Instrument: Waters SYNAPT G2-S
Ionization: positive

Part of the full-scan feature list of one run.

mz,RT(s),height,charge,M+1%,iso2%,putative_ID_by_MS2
221.1533,690,1.8e4,-,-,-,
245.1530,690,1.5e4,-,-,-,
363.3033,690,1.2e4,-,-,-,
231.1741,690,1.2e4,-,-,-,
259.1684,690,1.2e4,-,-,-,
355.2623,695,1.6e6,1,24,-,
413.3036,695,4.8e5,1,42,-,
489.3168,695,2.2e5,1,27,-,
431.2754,695,1.5e5,-,-,-,
431.3137,695,1.5e5,1,29,-,
615.3123,695,7.9e4,-,-,-,
593.3295,695,6.5e4,1,36,-,
504.3119,695,3.9e4,-,-,-,
522.3215,695,2.3e4,-,-,-,
469.2923,695,1.9e4,1,34,-,
485.2870,695,1.6e4,-,-,-,
532.3058,695,1.6e4,-,-,-,
451.2822,695,1.2e4,-,-,-,
397.3084,698,5.8e4,1,27,-,
368.2784,698,5.0e4,-,-,-,
647.3375,698,4.2e4,-,-,-,
473.3236,698,2.9e4,-,-,-,
383.2959,698,2.8e4,-,-,-,
589.3348,698,2.2e4,1,39,-,
478.2954,698,1.6e4,-,-,-,
611.3194,698,1.5e4,-,-,-,
509.2851,698,1.4e4,-,-,-,
479.2989,698,1.2e4,-,-,-,
671.3362,703,9.5e4,-,-,-,
516.3125,703,9.3e4,1,36,11,
629.3294,703,7.7e4,1,36,-,
455.3138,703,4.3e4,1,30,-,
669.3215,703,4.3e4,1,37,-,
395.2932,703,3.5e4,1,31,-,
560.3327,703,3.4e4,-,-,-,
631.3419,703,3.2e4,-,-,-,
633.3550,703,3.0e4,-,-,-,
592.3255,703,2.8e4,-,-,-,
534.3206,703,2.6e4,1,39,-,
573.3395,703,2.1e4,-,-,-,
501.3173,703,2.0e4,-,-,-,
591.3494,703,1.3e4,-,-,-,
391.2983,703,1.2e4,-,-,-,
429.2987,707,1.5e5,1,27,-,
487.3017,707,1.1e5,1,27,-,
411.2883,707,1.0e5,-,-,-,
503.3328,707,7.4e4,-,-,-,
615.3496,707,6.6e4,1,33,-,
425.3037,707,6.5e4,1,27,-,
657.3569,707,5.0e4,1,33,-,
443.3127,707,3.7e4,1,27,-,
538.3495,707,3.7e4,-,-,-,
839.4578,707,3.5e4,-,-,-,
839.6578,707,2.9e4,-,-,-,
661.3529,707,2.5e4,-,-,-,
393.2780,707,1.9e4,-,-,-,
839.8595,707,1.9e4,-,-,-,
367.2987,707,1.9e4,-,-,-,
585.3388,707,1.8e4,-,-,-,
567.3286,707,1.8e4,-,-,-,
555.3289,707,1.4e4,-,-,-,
491.2988,707,1.2e4,-,-,-,
495.3042,707,1.2e4,1,36,-,
395.3300,712,5.0e5,1,26,4,
413.3404,712,3.1e5,1,28,-,
471.3432,712,1.7e5,1,26,-,
377.3196,712,1.7e5,-,-,-,
453.3328,712,9.8e4,1,29,-,
493.2969,712,8.7e4,-,-,-,
475.2860,712,8.0e4,-,-,-,
511.3065,712,7.3e4,1,31,12,
546.3439,712,7.0e4,-,-,-,
371.2970,712,5.4e4,-,-,-,
253.1949,712,4.9e4,-,-,-,
551.2999,712,2.7e4,-,-,-,
490.3565,712,2.6e4,-,-,-,
271.2052,712,2.0e4,-,-,-,
428.3194,712,1.6e4,-,-,-,
462.3207,712,1.4e4,-,-,-,
635.3172,716,2.9e5,-,-,-,
441.3355,716,2.4e4,1,20,-,
632.2976,716,2.2e4,-,-,-,
613.3352,720,1.6e5,1,35,-,
655.3427,720,9.3e4,1,37,-,
119.0860,720,9.0e4,-,-,-,
653.3278,720,6.0e4,1,36,-,
439.3194,720,5.1e4,1,32,-,
597.3395,720,2.9e4,-,-,-,
407.2929,720,2.7e4,1,31,-,
421.3088,720,2.4e4,-,-,-,
483.3065,720,2.1e4,-,-,-,
268.2632,725,5.6e5,-,-,-,
650.3880,725,2.1e5,-,-,-,
492.3066,725,2.2e4,-,-,-,
536.3323,725,1.8e4,1,37,-,
475.1387,725,1.2e4,1,41,-,
415.3195,729,8.8e4,1,29,-,C27H43O3+
476.2797,729,5.1e4,1,31,-,
471.3075,729,3.8e4,-,-,-,
443.2753,729,3.3e4,-,-,-,
327.2313,729,2.6e4,-,-,-,
423.3258,729,2.0e4,-,-,-,
385.2728,729,1.8e4,-,-,-,
518.3224,734,4.2e5,1,27,-,LPC 18:3; C26H48NO7P [M+H]+
543.3260,734,3.4e5,-,-,-,
501.2792,734,2.8e5,-,-,-,
482.2655,734,2.0e5,-,-,-,
490.2890,734,1.1e5,1,24,-,
466.2971,734,7.9e4,-,-,-,
540.3041,734,6.3e4,-,-,-,
565.3095,734,5.3e4,-,-,-,
504.3127,734,2.5e4,-,-,-,
557.3449,734,1.8e4,1,38,-,
595.3226,734,1.2e4,-,-,-,
566.3210,737,1.1e5,-,-,-,
341.3044,737,5.6e4,-,-,-,
271.2053,737,4.2e4,1,20,-,
369.2777,737,4.1e4,-,-,-,
464.3074,737,3.2e4,-,-,-,
485.2865,737,3.0e4,1,27,-,
506.3260,737,2.1e4,1,41,-,
526.3123,737,1.6e4,-,-,-,
427.2823,737,1.5e4,-,-,-,
289.2157,737,1.4e4,-,-,-,
401.3403,737,1.4e4,-,-,-,
516.3046,742,5.1e5,1,23,-,
457.2316,742,6.4e4,1,21,-,
383.3299,742,5.8e4,1,30,-,
477.3158,742,4.3e4,-,-,-,
365.3196,742,3.0e4,-,-,-,
367.2986,742,2.2e4,-,-,-,
481.2954,742,2.1e4,1,38,-,
385.3090,742,1.3e4,-,-,-,
478.2933,746,6.7e4,1,25,-,
269.2265,746,1.3e4,-,-,-,
569.3421,750,3.9e6,-,-,-,
385.2733,750,2.7e5,-,-,-,
520.3396,755,8.7e6,1,50,8,LPC 18:2; C26H50NO7P [M+H]+
544.3385,755,2.1e6,1,27,-,LPC 20:4; C28H50NO7P [M+H]+
502.3280,755,6.5e5,1,25,-,
542.3202,755,3.6e5,1,25,-,
104.1074,755,2.4e5,-,-,-,
483.2474,755,6.4e4,-,-,-,
284.3308,755,4.7e4,-,-,-,
704.5128,755,4.0e4,-,-,-,
528.4089,758,4.5e5,-,-,-,
572.4352,758,3.9e5,-,-,-,
616.4613,758,2.3e5,-,-,-,
423.3305,758,1.6e5,-,-,-,
440.3574,758,1.2e5,1,23,-,
566.3196,758,9.8e4,1,26,-,
660.4869,758,9.6e4,1,34,-,
533.3644,758,5.7e4,-,-,-,
505.3111,758,2.0e4,-,-,-,
461.2852,758,1.5e4,-,-,-,
184.0736,764,2.3e6,1,5,1,C5H15NO4P+
518.3202,764,5.7e5,1,22,-,
313.2732,764,9.9e4,-,-,-,
125.0002,764,5.9e4,-,-,-,
508.3382,764,4.6e4,-,-,-,
599.4371,764,4.5e4,1,31,-,
568.3359,767,6.1e5,1,27,-,
385.2727,767,7.7e4,-,-,-,
496.3396,772,8.8e6,1,48,8,LPC 16:0; C24H50NO7P [M+H]+
478.3282,772,1.1e6,1,23,-,
104.1074,772,3.0e5,1,5,-,
459.2471,772,5.8e4,1,20,5,
570.2810,776,4.2e5,1,28,5,C28H45NO9P+
462.2965,776,1.0e5,-,-,-,
301.2160,776,9.7e4,-,-,-,
592.2629,776,8.9e4,1,30,6,
339.2889,776,8.7e4,-,-,-,
552.2704,776,8.6e4,1,28,-,
534.2942,776,7.5e4,-,-,-,
502.2891,776,4.9e4,-,-,-,
311.2364,776,1.8e4,-,-,-,
465.2388,776,1.4e4,-,-,-,
522.3554,780,8.9e6,1,51,9,LPC 18:1; C26H52NO7P [M+H]+
504.3436,780,6.3e5,1,26,-,
544.3360,780,3.9e5,1,24,-,
572.3694,780,5.8e4,1,32,-,
485.2622,780,5.5e4,-,-,-,
560.3095,780,5.4e4,-,-,-,
546.2810,785,2.1e5,1,27,7,
480.3432,785,1.1e5,-,-,-,
528.2702,785,5.6e4,1,26,-,
568.2628,785,5.1e4,-,-,-,
361.2729,785,3.3e4,1,25,-,
106.0503,785,3.0e4,-,-,-,
733.5518,785,2.9e4,1,27,-,
441.2384,785,2.0e4,-,-,-,
287.2364,785,1.3e4,-,-,-,
548.3697,788,1.1e6,1,28,-,
764.5199,788,2.4e5,1,45,33,PE 38:6; C43H74NO8P [M+H]+
570.3510,788,1.4e5,1,29,-,
623.5014,788,6.8e4,1,43,11,
530.3583,788,4.8e4,-,-,-,
786.5014,788,3.1e4,1,46,-,
526.3127,788,1.7e4,-,-,-,
758.5665,793,2.1e6,1,43,12,C42H81NO8P+
510.3539,793,6.5e5,1,24,-,
756.5513,793,5.4e5,1,43,-,
508.3744,793,1.2e5,-,-,-,
532.3358,793,9.4e4,1,26,-,
565.3122,793,4.4e4,-,-,-,
623.3146,793,3.9e4,-,-,-,
583.3220,793,3.8e4,1,29,11,
730.5352,793,2.6e4,1,44,-,
492.3437,793,2.5e4,-,-,-,
732.5496,793,2.5e4,-,-,-,
818.5077,793,1.3e4,-,-,-,
536.3694,797,1.7e5,1,30,-,LPC 19:1; C27H54NO7P [M+H]+
790.5351,797,1.1e5,1,46,14,
644.3754,797,2.9e4,-,-,-,
649.5167,797,2.8e4,1,47,-,
558.3510,797,2.6e4,-,-,-,
812.5178,797,2.3e4,1,45,-,
758.6821,797,1.3e4,1,30,-,
184.0734,802,8.7e5,1,4,-,C5H15NO4P+
782.5648,802,7.8e5,1,38,-,
341.3045,802,2.0e5,1,21,3,
125.0003,802,2.5e4,-,-,-,
768.5504,802,1.9e4,1,46,-,
780.5488,806,1.5e6,1,43,-,
546.3512,806,1.3e6,1,26,4,
804.5481,806,4.2e5,1,44,-,
778.5331,806,3.0e5,1,42,-,
562.3252,806,2.3e5,-,-,-,
820.5227,806,8.2e4,1,44,-,
802.5330,806,6.5e4,1,46,-,
794.5082,806,5.5e4,1,45,-,
754.5326,806,1.8e4,-,-,-,
263.2366,806,1.7e4,-,-,-,
746.5585,806,1.4e4,1,38,-,
745.4751,806,1.4e4,1,66,-,
702.5336,806,1.4e4,1,45,-,
658.5069,806,1.3e4,-,-,-,
788.5064,806,1.2e4,-,-,-,
524.3701,810,8.3e6,1,48,8,LPC 18:0; C26H54NO7P [M+H]+
506.3590,810,5.7e5,1,26,-,
482.3227,810,3.6e5,1,23,-,
464.3121,810,1.7e5,1,24,-,
104.1074,810,1.6e5,-,-,-,
487.2781,810,8.8e4,-,-,-,
504.3045,810,5.0e4,-,-,-,
525.4115,810,1.4e4,-,-,-,
627.4684,815,2.5e4,-,-,-,
526.4293,815,1.6e4,-,-,-,
337.2726,815,1.4e4,-,-,-,
550.3847,818,4.7e5,1,28,4,LPC 20:1; C28H56NO7P [M+H]+
650.4367,818,4.4e4,-,-,-,
588.3417,818,2.4e4,-,-,-,
806.5661,823,5.2e6,1,49,15,C46H80NO8P [M+H]+
828.5483,823,4.6e6,1,48,14,C46H80NO8P [M+Na]+
780.5485,823,1.6e6,1,43,-,
844.5224,823,8.8e5,1,45,18,
796.5221,823,2.7e5,1,40,17,
769.4750,823,1.7e5,1,45,13,
572.3669,823,1.1e5,1,30,-,
786.5938,823,6.3e4,1,40,-,PC 36:2; C44H84NO8P [M+H]+
721.4751,823,4.8e4,1,41,16,
672.4183,823,4.6e4,-,-,-,
645.4829,823,3.3e4,1,46,13,
752.5176,823,1.7e4,-,-,-,
544.3366,823,1.3e4,-,-,-,
808.0479,823,1.2e4,-,-,-,
737.4494,823,1.2e4,1,45,-,
269.2261,827,2.6e5,-,-,-,
785.4490,827,3.1e4,1,48,23,
832.5816,836,6.5e5,1,47,-,PC 40:7; C48H82NO8P [M+H]+
313.2729,836,4.9e4,-,-,-,
762.5039,840,8.7e4,1,44,-,
510.3899,840,4.4e4,1,27,-,
621.4853,840,2.9e4,1,46,-,
784.4866,840,2.7e4,1,41,-,
812.5038,840,1.8e4,1,44,-,
339.2884,840,1.4e4,-,-,-,
538.3848,845,1.7e5,1,26,5,LPC 19:0; C27H56NO7P [M+H]+
792.5499,845,6.6e4,1,46,24,C45H79NO8P+
816.5385,845,3.2e4,1,46,-,
814.5344,845,2.5e4,1,46,-,
651.5315,845,1.8e4,1,54,14,
344.2610,845,1.4e4,-,-,-,
831.4940,848,1.4e4,1,79,-,
849.5044,853,1.6e4,-,-,-,
826.5327,857,6.2e5,1,47,-,
778.5344,857,2.9e5,1,42,-,
800.5176,857,9.3e4,1,47,-,
776.5174,857,7.5e4,1,44,-,
560.3665,857,5.8e4,1,30,-,
794.5077,857,4.2e4,1,73,-,
810.5055,857,2.6e4,1,15,-,
767.4605,857,2.6e4,1,47,-,
823.5450,857,2.6e4,1,61,27,
824.5535,857,2.2e4,1,32,-,
816.4914,857,1.9e4,1,57,-,
611.3626,857,1.8e4,-,-,-,
848.5339,857,1.8e4,-,-,-,
532.3713,857,1.7e4,-,-,-,
792.4917,857,1.7e4,1,57,-,
647.4997,857,1.6e4,1,51,-,
750.5033,857,1.2e4,-,-,-,
842.5068,862,1.3e5,1,48,-,
643.2832,862,1.1e5,-,-,-,
754.5352,862,8.0e4,-,-,-,
843.5802,862,5.5e4,-,-,-,
361.2729,862,3.2e4,1,25,-,
796.5800,862,1.3e4,1,51,-,
585.2804,862,1.2e4,1,35,-,
755.5329,866,2.3e5,-,-,-,
740.5198,866,2.1e5,1,41,10,
733.5154,866,1.1e5,-,-,-,
599.5012,866,8.5e4,1,40,9,
762.5024,866,7.8e4,1,42,-,
778.4757,866,2.7e4,1,48,20,
799.5535,866,2.6e4,-,-,-,
774.5593,866,1.3e4,1,48,-,
800.5685,866,1.3e4,-,-,-,
598.4881,866,1.3e4,-,-,-,
689.4896,869,3.1e5,-,-,-,
766.5353,869,2.2e5,1,42,11,
667.4768,869,2.2e5,-,-,-,
744.5513,869,7.6e4,1,47,-,C41H78NO8P [M+H]+
788.5188,869,7.1e4,1,42,-,
625.5168,869,6.0e4,1,43,-,
804.4920,869,2.3e4,1,51,29,
269.2260,869,1.4e4,1,21,-,
770.5664,874,6.2e4,1,48,15,
819.5104,874,3.1e4,-,-,-,
782.5082,874,1.3e4,-,-,-,
830.5660,878,9.5e5,1,49,-,
579.2676,878,6.1e4,1,28,6,
738.5045,878,4.1e4,1,43,-,
539.2754,878,3.9e4,1,31,-,
385.2727,878,3.3e4,1,24,-,
521.2647,878,2.3e4,1,31,-,
597.4854,878,1.7e4,-,-,-,
595.2410,878,1.5e4,1,34,-,
557.2855,878,1.5e4,1,32,-,
552.4007,883,8.6e4,1,35,8,LPC 20:0; C28H58NO7P [M+H]+
279.0929,883,1.2e4,1,20,-,
782.5670,892,4.8e6,1,47,13,
808.5817,892,9.9e5,1,46,12,
834.5974,892,2.3e5,1,48,12,C48H85NO8P+
434.2349,896,3.0e4,1,27,-,
456.2170,896,1.3e4,-,-,-,
804.5490,899,3.2e6,1,46,-,
663.4518,899,2.0e6,1,43,9,Tris(2;4-di-tert-butylphenyl)phosphate; C42H63O4P [M+H]+
820.5225,899,7.4e5,1,45,17,
685.4335,899,3.6e5,1,41,9,
607.3893,899,2.8e5,1,37,8,
846.5365,899,1.5e5,1,44,20,
495.2643,899,1.3e5,1,30,10,
745.4748,899,1.1e5,1,41,11,
701.4072,899,1.0e5,1,44,15,
439.2020,899,8.7e4,1,26,-,
551.3269,899,8.4e4,1,36,-,
383.1398,899,5.9e4,-,-,-,
327.0775,899,5.1e4,-,-,-,
574.3829,899,4.0e4,1,28,-,
761.4491,899,2.6e4,1,44,22,
812.5379,899,2.4e4,-,-,-,
771.4911,899,2.2e4,-,-,-,
621.4830,899,1.9e4,-,-,-,
777.5215,899,1.6e4,-,-,-,
363.1713,899,1.2e4,-,-,-,
790.5582,904,2.3e4,-,-,-,
597.4859,904,2.0e4,1,40,-,
760.4861,904,1.8e4,1,30,-,
337.2732,904,1.6e4,1,21,-,
531.2676,904,1.3e4,1,20,-,
738.5032,908,5.1e4,1,54,-,
764.5191,908,3.9e4,1,48,-,
623.5008,908,1.6e4,1,46,-,
786.5024,908,1.4e4,1,46,-,
578.4118,913,6.7e4,-,-,-,
838.5559,913,1.7e4,-,-,-,
806.5660,917,9.5e5,1,46,-,PC 38:6; C46H80NO8P [M+H]+
769.5451,917,3.7e5,-,-,-,
791.5574,917,1.4e5,-,-,-,
792.5542,917,1.2e5,1,27,-,
748.5350,917,9.0e4,-,-,-,
716.5199,917,5.5e4,1,46,11,
742.5346,917,3.6e4,1,44,-,
818.5662,917,3.0e4,1,54,-,
575.5018,917,3.0e4,1,42,-,
820.5791,917,2.7e4,1,43,-,
780.5032,917,2.2e4,1,21,-,
750.5110,917,1.7e4,-,-,-,
601.5164,917,1.7e4,1,38,-,
814.5316,917,1.5e4,1,60,-,
681.4914,922,4.5e5,-,-,-,
828.5483,922,2.3e5,1,48,-,
844.5228,922,1.7e5,1,45,-,
704.5095,922,1.2e5,-,-,-,
659.4785,922,1.0e5,-,-,-,
725.5181,922,6.7e4,-,-,-,
840.5637,922,1.4e4,1,55,67,
732.5508,926,2.3e5,1,39,9,
802.5327,926,2.1e5,1,44,-,
